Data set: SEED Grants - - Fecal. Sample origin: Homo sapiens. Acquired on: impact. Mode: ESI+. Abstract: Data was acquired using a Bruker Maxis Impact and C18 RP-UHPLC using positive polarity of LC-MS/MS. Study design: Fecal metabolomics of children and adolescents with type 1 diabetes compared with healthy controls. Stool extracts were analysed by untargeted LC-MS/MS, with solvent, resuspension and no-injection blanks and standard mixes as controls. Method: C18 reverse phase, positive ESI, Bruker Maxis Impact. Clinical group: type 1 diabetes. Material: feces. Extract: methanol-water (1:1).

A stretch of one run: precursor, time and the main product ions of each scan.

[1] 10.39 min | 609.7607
609.7614 [100] 607.5377 [8] 607.5023 [5] 317.1815 [3] 606.4785 [3]
301.1864 [3] 329.2527 [3] 607.4048 [2] 329.2178 [2] 315.1633 [2]
590.0767 [2] 327.1965 [2] 299.1683 [1] 447.3036 [1]

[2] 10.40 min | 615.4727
317.1801 [100] 615.4716 [39] 613.4572 [21] 318.1839 [19] 307.1954 [15]
333.2125 [11] 612.5066 [10] 315.1634 [8] 319.1900 [8] 331.2314 [5]
590.0762 [5] 590.4193 [4] 612.4229 [4] 301.1492 [3]

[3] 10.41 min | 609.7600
609.7604 [100] 607.5330 [4] 607.4652 [3] 317.1787 [2] 315.1631 [2]
606.4610 [2] 606.4896 [1] 301.1890 [1] 329.2161 [1] 301.1476 [1]
467.3286 [1] 447.3060 [1] 329.2533 [1] 293.1815 [1]

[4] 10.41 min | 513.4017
513.4022 [100] 201.0929 [59] 510.4947 [40] 142.9417 [14] 202.0963 [12]
511.4992 [9] 217.1244 [5] 510.4330 [4] 511.3321 [3] 161.1030 [3]
158.9670 [3] 259.1709 [3] 219.1034 [2] 511.3853 [2]

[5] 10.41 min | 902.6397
902.6426 [100] 899.6391 [4] 900.6379 [2] 899.9769 [2] 873.6218 [2]
900.1302 [2] 900.3097 [2] 365.1454 [1] 559.4798 [1] 880.6273 [1]
697.4884 [1] 874.1235 [1] 117.0931 [1] 737.5187 [1]

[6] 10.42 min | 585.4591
583.4474 [100] 299.1681 [98] 585.4590 [72] 301.1841 [62] 275.1316 [49]
303.2002 [34] 300.1690 [23] 302.1886 [19] 333.2129 [18] 275.1677 [16]
273.1494 [11] 226.9566 [11] 329.2173 [11] 582.4895 [11]

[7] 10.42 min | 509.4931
509.4941 [100] 201.0934 [23] 142.9423 [7] 507.3404 [3] 507.4762 [2]
161.0984 [2] 227.1090 [1] 111.0454 [1] 506.3498 [1]

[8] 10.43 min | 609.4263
609.4260 [100] 607.5345 [2] 301.1462 [2] 606.4745 [1] 563.3921 [1]
447.3017 [1] 327.1984 [1] 438.2970 [1] 329.2530 [1] 505.3459 [1]
606.5328 [1] 317.1824 [1] 315.1623 [1]

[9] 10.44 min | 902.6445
902.6432 [100] 899.6534 [2] 621.4289 [1] 900.6464 [1] 679.4727 [1]
899.9840 [1] 900.3175 [1] 505.3470 [1] 900.1263 [1] 389.2586 [1]
447.3004 [1] 737.5082 [1] 365.1432 [1] 880.9589 [1]

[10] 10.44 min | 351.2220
351.2216 [100] 349.2054 [19] 333.2116 [8] 90.9779 [3]

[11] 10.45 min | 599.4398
315.1640 [100] 599.4402 [75] 316.1670 [30] 319.1936 [26] 317.1804 [24]
597.4711 [10] 343.2295 [8] 443.3561 [5] 597.4235 [4] 438.3027 [4]
345.2128 [4] 318.1832 [4] 445.3742 [3] 117.0947 [3]

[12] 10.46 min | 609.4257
609.4254 [100] 329.2136 [1] 607.5311 [1] 447.3039 [1] 607.4742 [1]
301.1464 [1] 606.4797 [1] 389.2611 [1] 505.3476 [1]

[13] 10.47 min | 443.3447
443.3424 [100] 389.1827 [10] 441.3287 [6] 179.0733 [5] 333.1101 [5]
315.1046 [4] 343.1701 [2] 259.0400 [2]

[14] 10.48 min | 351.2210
351.2205 [100] 349.2051 [14] 333.2088 [8] 291.1988 [3] 90.9785 [3]

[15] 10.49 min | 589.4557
589.4545 [100] 587.4713 [12] 587.4398 [10] 303.1984 [8] 333.2117 [7]
587.5673 [3] 331.2339 [3] 334.2118 [2] 275.1303 [2] 586.5098 [2]
586.4564 [2] 303.1679 [2] 279.1616 [2] 277.1504 [1]

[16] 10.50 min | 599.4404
315.1629 [100] 599.4408 [73] 319.1945 [29] 316.1675 [23] 317.1780 [21]
343.2305 [11] 321.2479 [9] 597.4653 [8] 438.2939 [8] 447.2994 [7]
389.2559 [7] 409.2768 [6] 344.2343 [6] 597.5132 [6]

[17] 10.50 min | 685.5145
401.2378 [100] 685.5140 [71] 402.2394 [26] 683.4993 [19] 403.2467 [11]
399.2212 [9] 682.5736 [4] 682.5203 [4] 400.2245 [3] 401.1533 [3]
385.2398 [3]

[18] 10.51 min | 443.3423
443.3435 [100] 389.1758 [11] 179.0726 [5] 315.1072 [5] 333.1147 [3]
441.3349 [2] 177.0299 [2]

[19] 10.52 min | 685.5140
401.2373 [100] 685.5131 [71] 402.2408 [26] 683.4981 [16] 399.2203 [9]
403.2476 [8] 385.2434 [3] 400.2252 [2] 401.1357 [2] 682.4904 [2]

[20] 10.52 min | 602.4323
319.1946 [100] 315.1632 [90] 599.4401 [70] 600.4448 [33] 316.1647 [18]
317.1785 [17] 321.2484 [14] 343.2295 [14] 320.1979 [13] 447.3009 [10]
409.2769 [9] 323.2621 [9] 445.3722 [9] 380.2518 [7]

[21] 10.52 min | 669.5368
669.5373 [100] 667.5025 [19] 383.2266 [18] 666.4781 [7] 599.4772 [7]
666.2192 [6] 387.2595 [6] 343.2288 [4] 385.2391 [4] 666.7154 [3]
387.2227 [3] 665.9760 [3] 600.4781 [3] 389.2367 [3]

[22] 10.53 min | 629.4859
317.1787 [100] 629.4863 [51] 627.4703 [17] 626.5156 [17] 318.1826 [16]
315.1633 [10] 343.1917 [7] 345.2110 [5] 609.4240 [4] 609.7577 [4]
316.1657 [3] 319.1869 [3] 347.2244 [3]

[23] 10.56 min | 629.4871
317.1792 [100] 629.4866 [41] 318.1830 [19] 626.5137 [18] 627.4720 [13]
627.5117 [7] 315.1620 [7] 345.2118 [4] 319.1900 [4] 343.1937 [3]

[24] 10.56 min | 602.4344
319.1961 [100] 599.4709 [25] 301.1844 [16] 343.2315 [16] 600.4429 [14]
320.1983 [13] 600.4833 [13] 323.2633 [10] 315.1646 [10] 380.2542 [8]
321.2491 [8] 409.2784 [8] 447.3068 [8] 389.2578 [6]

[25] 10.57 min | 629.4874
317.1786 [100] 629.4860 [43] 318.1831 [18] 626.5145 [13] 627.4754 [6]
627.5107 [5] 315.1638 [4] 319.1874 [3]

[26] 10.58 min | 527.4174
527.4156 [100] 215.1083 [33] 243.1401 [27] 216.1118 [8] 250.2595 [6]
264.2729 [5] 525.4484 [5] 142.9416 [4] 524.4457 [4] 525.4177 [4]
244.1432 [4] 524.5007 [4] 335.2984 [3] 273.1867 [3]

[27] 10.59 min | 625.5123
317.1790 [100] 625.5118 [49] 622.0403 [31] 318.1820 [9] 623.0419 [8]
540.0189 [3] 315.1639 [3] 195.1058 [3] 623.4760 [2] 343.1958 [2]
623.5373 [2]

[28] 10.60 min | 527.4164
527.4163 [100] 215.1076 [37] 217.1236 [19] 201.0916 [12] 243.1403 [10]
525.4504 [5] 524.4502 [5] 216.1130 [5] 525.4089 [4] 264.2730 [4]
202.0939 [3] 245.1529 [3] 133.1043 [3] 158.9692 [3]

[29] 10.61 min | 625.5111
317.1783 [100] 625.5115 [47] 622.0381 [17] 318.1825 [7] 315.1626 [4]
623.0449 [4] 623.4838 [3] 195.1042 [2] 345.2089 [2]

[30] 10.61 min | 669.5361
669.5391 [100] 666.2205 [14] 666.4723 [13] 667.4997 [13] 383.2244 [11]
666.7189 [7] 385.2416 [7] 665.9693 [6] 629.3834 [5] 599.4743 [4]
666.5514 [4] 666.9717 [4] 361.2057 [3] 387.2284 [3]

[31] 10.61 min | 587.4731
587.4753 [100] 261.1511 [77] 275.1667 [65] 585.4583 [32] 303.1982 [31]
299.1692 [16] 584.4501 [15] 301.1794 [12] 262.1541 [11] 276.1712 [10]
300.1686 [9] 585.3932 [7] 304.2025 [7] 273.1476 [4]

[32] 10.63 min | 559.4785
559.4795 [100] 557.4334 [8] 235.1362 [6] 226.9558 [4] 158.9679 [4]
216.9285 [4] 272.1693 [3] 557.5047 [3] 236.1365 [2] 305.2501 [2]
275.1682 [2] 277.2253 [2] 218.9268 [2] 556.4839 [2]

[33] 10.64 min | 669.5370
669.5364 [100] 666.4689 [18] 667.4998 [12] 666.7198 [11] 666.2164 [11]
385.2415 [11] 665.9675 [10] 383.2272 [9] 629.3843 [7] 666.9735 [6]
361.2069 [5] 389.2364 [4] 630.3811 [4] 384.2325 [3]

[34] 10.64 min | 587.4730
587.4750 [100] 261.1511 [89] 275.1670 [49] 585.4619 [38] 303.1990 [19]
262.1541 [18] 301.1844 [14] 276.1711 [10] 333.2131 [8] 584.4948 [7]
304.2042 [7] 273.1518 [6] 584.4390 [5] 289.1817 [5]

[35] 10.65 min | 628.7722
628.7719 [100] 317.1782 [87] 625.5122 [31] 626.5146 [17] 318.1815 [15]
315.1631 [7] 319.1911 [3] 345.2119 [3]

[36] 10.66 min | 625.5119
317.1784 [100] 625.5124 [71] 622.0372 [26] 315.1626 [10] 623.0402 [6]
318.1806 [5] 623.5281 [4] 623.4863 [3] 540.0118 [2] 345.2121 [2]
447.2974 [2] 389.2572 [2]

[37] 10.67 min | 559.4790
559.4776 [100] 235.1335 [26] 557.4276 [17] 226.9582 [8] 272.1706 [6]
158.9684 [6] 557.5068 [6] 264.2717 [5] 556.4459 [4] 90.9789 [4]
556.4950 [4] 218.9259 [4] 216.9285 [4] 273.1534 [4]

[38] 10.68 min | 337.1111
337.1106 [100] 335.1913 [25] 335.2278 [8]

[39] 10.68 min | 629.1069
629.1069 [100] 317.1780 [34] 626.5180 [7] 318.1818 [7] 625.5132 [6]
627.4714 [3] 315.1624 [2] 345.2099 [1] 319.1889 [1] 389.2611 [1]

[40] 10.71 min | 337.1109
337.1114 [100] 335.1890 [19]

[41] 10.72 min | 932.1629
932.1628 [100] 930.6569 [2] 679.4688 [1] 117.0935 [1] 621.4283 [1]
737.5169 [1] 929.6811 [1] 563.3802 [1] 795.5505 [1] 447.3046 [1]
389.2626 [1]

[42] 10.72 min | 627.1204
317.1783 [100] 625.5116 [59] 318.1830 [15] 447.3001 [5] 319.1891 [4]
389.2580 [4] 345.2098 [4] 505.3396 [3] 563.3852 [3] 621.4241 [3]
438.2985 [2] 467.3159 [2]

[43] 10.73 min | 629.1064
629.1057 [100] 317.1779 [9] 626.5129 [3] 625.5115 [2] 318.1812 [2]
319.1942 [1] 627.5136 [1] 627.4731 [1] 447.3012 [1] 621.4266 [1]
389.2569 [1] 563.3837 [1]

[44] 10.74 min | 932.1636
932.1633 [100] 930.6553 [1] 737.5180 [1] 621.4263 [1] 447.3001 [1]
563.3856 [1] 929.6906 [1] 679.4675 [1] 117.0934 [1] 795.5638 [1]
505.3446 [1]

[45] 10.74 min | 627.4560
625.5109 [100] 317.1781 [65] 319.1944 [11] 471.3893 [9] 318.1813 [9]
447.3015 [7] 389.2582 [6] 438.2992 [6] 345.2059 [6] 621.4257 [5]
505.3416 [5] 563.3891 [4] 409.2687 [4] 624.5299 [4]

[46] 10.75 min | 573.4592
291.1990 [100] 573.4576 [77] 233.1193 [45] 263.1660 [33] 292.2026 [16]
261.1534 [15] 571.4423 [15] 234.1250 [7] 317.2099 [6] 287.1688 [5]
289.1839 [5] 261.1185 [5] 570.4968 [4] 227.2054 [4]

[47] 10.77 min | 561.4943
561.4950 [100] 333.2816 [11] 559.4744 [5] 559.4353 [5] 559.5209 [2]
235.1360 [2] 334.2870 [2] 275.2031 [2] 262.2593 [1] 226.9566 [1]
559.3809 [1] 264.2736 [1] 184.1714 [1] 305.2499 [1]

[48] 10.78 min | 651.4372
629.1067 [100] 628.7711 [84] 629.4415 [61] 337.1111 [53] 629.7775 [25]
608.4324 [22] 648.4579 [18] 648.1175 [12] 338.1139 [11] 630.1108 [11]
609.4325 [8] 648.7897 [8] 649.5422 [6] 649.5090 [6]

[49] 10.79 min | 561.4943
561.4941 [100] 333.2824 [11] 559.4409 [3] 334.2855 [2] 559.5275 [2]
235.1356 [1] 251.2001 [1] 262.2563 [1] 275.2019 [1] 305.2501 [1]
558.4347 [1] 558.5234 [1] 306.2591 [1] 559.3401 [1]

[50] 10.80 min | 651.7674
628.7714 [100] 629.1052 [96] 629.4417 [59] 337.1100 [58] 648.4546 [33]
629.7773 [31] 648.7897 [23] 338.1135 [15] 648.1165 [15] 630.1098 [9]
649.1248 [8] 649.5443 [8] 649.4535 [8] 608.4299 [8]

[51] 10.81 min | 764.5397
764.5398 [100] 761.5756 [5] 485.2968 [4] 762.6017 [3] 226.9555 [3]
699.5057 [2] 483.2758 [2] 496.3384 [2] 158.9660 [2] 744.8594 [2]
90.9773 [2] 745.5315 [1] 419.2578 [1] 762.0245 [1]

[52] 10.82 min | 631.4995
629.1055 [100] 628.7712 [88] 629.4399 [60] 629.7744 [27] 319.1934 [5]
631.5020 [3]

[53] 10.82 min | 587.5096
587.5096 [100] 585.4935 [40] 301.1821 [11] 333.2781 [9] 305.2527 [6]
584.4933 [4] 247.1318 [3] 302.1865 [3] 275.1659 [3] 517.4003 [2]
431.3630 [2]

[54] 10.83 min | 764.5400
764.5402 [100] 761.5599 [6] 762.5776 [4] 699.5056 [4] 226.9550 [3]
485.2925 [3] 483.2812 [2] 158.9654 [2] 496.3358 [2] 90.9784 [2]
745.5344 [2] 679.4728 [2] 467.3230 [1] 525.3594 [1]

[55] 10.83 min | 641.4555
317.1775 [100] 639.5279 [37] 359.2254 [21] 318.1820 [19] 327.2357 [12]
638.5266 [10] 563.3878 [9] 389.2582 [8] 355.2675 [8] 638.4476 [8]
447.2995 [7] 360.2269 [6] 621.4264 [6] 328.2339 [6]

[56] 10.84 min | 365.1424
365.1425 [100] 90.9770 [15] 158.9672 [10] 105.0348 [8] 363.2257 [4]
243.1042 [3] 226.9567 [3] 349.2025 [2]

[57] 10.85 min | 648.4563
648.4520 [100] 628.7716 [29] 629.1041 [24] 337.1114 [22] 645.5023 [14]
629.4377 [13] 646.5035 [8] 318.1823 [4] 333.2097 [4] 338.1121 [4]
317.1811 [3] 629.7760 [3] 361.2390 [3] 447.3699 [2]

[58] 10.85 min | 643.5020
317.1788 [100] 643.5013 [50] 318.1815 [17] 641.4868 [12] 359.2277 [11]
563.3856 [9] 447.3008 [8] 640.5340 [8] 621.4286 [8] 505.3436 [7]
333.2098 [6] 409.2762 [6] 438.2953 [5] 389.2569 [4]

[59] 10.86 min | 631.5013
629.1056 [100] 628.7708 [87] 629.4406 [58] 629.7744 [24] 319.1941 [6]
631.5014 [3]

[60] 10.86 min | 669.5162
385.2414 [100] 669.5167 [65] 386.2454 [31] 666.4716 [26] 648.1201 [20]
666.7222 [17] 648.4534 [17] 666.2203 [14] 665.9695 [12] 667.5004 [11]
667.5516 [9] 666.5793 [8] 387.2510 [6] 666.9738 [6]

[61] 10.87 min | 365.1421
365.1425 [100] 90.9778 [14] 158.9669 [8] 243.1028 [4] 363.2130 [3]
363.1930 [3] 105.0388 [2]

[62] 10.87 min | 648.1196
648.1185 [100] 337.1113 [10] 628.7711 [7] 629.1042 [7] 645.5148 [6]
646.5179 [3] 317.1787 [3] 629.4438 [3] 629.7775 [2] 646.4890 [2]
318.1826 [2] 361.2405 [2] 338.1153 [2] 333.2072 [2]

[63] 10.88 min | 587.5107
587.5093 [100] 585.4952 [17] 305.2519 [6] 333.2838 [5] 301.1819 [3]
291.1977 [2] 277.2191 [2] 261.1508 [1] 306.2524 [1] 334.2889 [1]
584.5475 [1] 303.1986 [1] 584.4942 [1] 153.0536 [1]

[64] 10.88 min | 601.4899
261.1508 [100] 601.4883 [78] 262.1528 [15] 599.4761 [11] 275.1654 [7]
311.2910 [5] 135.1185 [5] 247.2464 [4] 149.1347 [4] 289.1861 [3]
265.2539 [3] 303.1975 [3] 598.5123 [2] 125.1340 [2]

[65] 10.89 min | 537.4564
537.4568 [100] 264.2729 [91] 282.2848 [18] 247.2456 [14] 265.2722 [13]
201.0928 [11] 252.2750 [11] 534.5092 [10] 535.5073 [10] 311.3006 [5]
135.1200 [5] 149.1346 [4] 158.9671 [4] 97.1030 [4]

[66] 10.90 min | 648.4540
648.4534 [100] 337.1103 [6] 628.7712 [4] 645.5028 [3] 629.1045 [3]
646.5178 [2] 629.4410 [1] 447.3014 [1] 361.2409 [1] 333.2101 [1]
409.2746 [1] 389.2596 [1] 338.1127 [1] 380.2525 [1]

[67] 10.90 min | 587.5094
587.5096 [100] 585.4941 [22] 333.2826 [8] 305.2489 [5] 291.1996 [3]
301.1834 [3] 261.1503 [2] 584.5084 [2] 585.3882 [2] 306.2505 [2]
334.2842 [1] 303.1996 [1] 277.2161 [1] 277.1783 [1]

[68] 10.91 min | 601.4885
261.1508 [100] 601.4881 [60] 262.1533 [13] 311.3001 [9] 265.2572 [7]
343.2298 [6] 599.4763 [5] 275.1649 [5] 289.1846 [5] 247.2492 [4]
598.5441 [3] 303.2020 [3] 301.1804 [2] 344.2292 [2]

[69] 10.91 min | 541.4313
264.2735 [100] 541.4324 [40] 201.0917 [26] 538.4612 [25] 265.2743 [23]
282.2839 [18] 252.2736 [12] 247.2465 [9] 311.2990 [8] 539.4752 [7]
121.1026 [4] 217.1223 [4] 283.2890 [4] 520.5198 [4]

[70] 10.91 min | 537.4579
264.2737 [100] 537.4579 [74] 282.2816 [17] 265.2746 [16] 252.2741 [15]
247.2440 [10] 201.0927 [7] 311.2993 [7] 534.5076 [7] 535.5118 [6]
520.5176 [6] 283.2863 [5] 177.1669 [3] 256.2669 [3]

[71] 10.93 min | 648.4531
648.4528 [100] 337.1093 [3] 645.5112 [2] 361.2412 [1] 621.4235 [1]
629.1078 [1] 438.2947 [1] 646.4931 [1] 628.7668 [1] 318.1804 [1]
447.3050 [1] 380.2562 [1] 389.2566 [1]

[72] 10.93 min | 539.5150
264.2735 [100] 537.4575 [89] 265.2763 [21] 282.2843 [21] 252.2741 [14]
247.2463 [10] 311.2999 [8] 266.2607 [5] 201.0921 [5] 283.2859 [5]
135.1189 [4] 520.5183 [4] 121.1046 [4] 129.9893 [4]

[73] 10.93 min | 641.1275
317.1782 [100] 639.5280 [34] 638.4388 [32] 638.1036 [23] 638.5270 [21]
327.2335 [19] 637.5843 [16] 638.7728 [15] 639.4563 [13] 355.2644 [13]
318.1785 [12] 637.5229 [11] 638.9589 [11] 315.1641 [10]

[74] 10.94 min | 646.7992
317.1780 [100] 644.5020 [36] 643.4991 [33] 318.1796 [27] 337.1091 [21]
447.3015 [15] 409.2743 [13] 361.2421 [12] 621.4285 [12] 438.2968 [11]
333.2069 [11] 525.3594 [9] 380.2543 [8] 467.3151 [8]

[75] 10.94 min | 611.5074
327.2329 [100] 611.5072 [77] 329.2487 [58] 299.1664 [25] 328.2380 [20]
609.5148 [18] 236.2405 [11] 330.2519 [11] 608.5096 [9] 333.2881 [6]
300.1694 [5] 303.2346 [4] 303.2075 [4] 301.1838 [4]

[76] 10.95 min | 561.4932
561.4940 [100] 333.2823 [10] 334.2837 [3] 251.2029 [1] 305.2520 [1]
264.2708 [1] 559.5252 [1] 558.4746 [1]

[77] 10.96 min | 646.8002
317.1774 [100] 644.5016 [50] 643.4947 [46] 337.1107 [29] 318.1830 [26]
447.2992 [24] 467.3139 [18] 409.2744 [15] 361.2392 [15] 438.2963 [14]
389.2606 [14] 621.4249 [13] 380.2552 [12] 467.8176 [12]

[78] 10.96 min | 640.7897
317.1773 [100] 638.4486 [44] 637.5255 [42] 327.2324 [40] 355.2662 [40]
637.5811 [33] 638.5287 [28] 638.9654 [21] 638.0972 [17] 638.7695 [16]
438.2925 [15] 301.1457 [15] 638.5936 [14] 447.2988 [14]

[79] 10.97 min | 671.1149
648.4524 [100] 648.1188 [90] 648.7864 [59] 649.1200 [34] 387.2581 [14]
649.4578 [14] 669.5145 [12] 383.2232 [7] 669.5687 [5] 668.4916 [5]
385.2385 [5] 333.1724 [4] 389.2365 [4] 667.4870 [4]

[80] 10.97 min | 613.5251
613.5257 [100] 327.2334 [38] 611.5073 [30] 329.2492 [28] 330.2523 [6]
303.2347 [5] 328.2369 [5] 299.1650 [4] 333.2822 [4] 610.5230 [3]
333.2077 [3] 331.2317 [2] 303.2004 [2] 334.2872 [2]

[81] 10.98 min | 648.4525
648.4525 [100] 337.1084 [1] 645.5087 [1] 447.2962 [1] 621.4231 [1]
409.2719 [1] 505.3419 [1]

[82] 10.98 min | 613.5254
613.5252 [100] 327.2319 [24] 611.5101 [16] 329.2480 [15] 333.2809 [9]
303.2358 [5] 328.2342 [4] 333.2079 [4] 330.2526 [3] 299.1663 [3]
331.2303 [2] 304.2426 [1] 610.5286 [1] 158.9660 [1]

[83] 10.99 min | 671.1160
648.1175 [100] 648.4520 [100] 648.7869 [68] 649.1198 [34] 387.2579 [17]
649.4575 [12] 669.5187 [7] 383.2248 [5] 668.4957 [5] 667.4875 [4]
388.2593 [4] 385.2403 [4] 649.7856 [3] 647.7934 [2]

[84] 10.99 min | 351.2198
351.2189 [100] 349.2068 [14] 333.2074 [12] 158.9686 [4]

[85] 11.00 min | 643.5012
317.1769 [100] 643.5013 [60] 409.2747 [47] 447.3018 [47] 467.3176 [45]
389.2570 [44] 438.2970 [40] 496.3373 [34] 641.4802 [33] 380.2512 [31]
641.5264 [30] 621.4302 [26] 329.2140 [26] 505.3401 [25]

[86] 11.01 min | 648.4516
648.4513 [100] 337.1095 [1] 621.4274 [1]

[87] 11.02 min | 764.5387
764.5381 [100] 485.2941 [2] 761.5728 [2] 496.3318 [1] 226.9537 [1]
762.6155 [1] 762.5726 [1] 158.9664 [1] 467.3155 [1] 438.2922 [1]
648.4533 [1] 447.3005 [1] 525.8630 [1] 409.2727 [1]

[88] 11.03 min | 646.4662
447.2976 [100] 643.4954 [79] 563.3809 [77] 337.1095 [76] 621.4249 [73]
389.2564 [64] 505.3407 [64] 409.2749 [61] 438.2940 [60] 496.3370 [53]
317.1776 [52] 380.2514 [50] 307.1927 [49] 331.2130 [48]

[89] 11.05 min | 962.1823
960.6791 [100] 962.1840 [22]

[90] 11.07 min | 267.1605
267.1612 [100] 249.1494 [20] 129.9920 [7]

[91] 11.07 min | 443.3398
443.3408 [100] 389.1744 [5] 315.1002 [5] 333.1094 [5] 441.3388 [4]
259.0413 [4] 179.0738 [2] 177.0329 [2] 390.1777 [2]
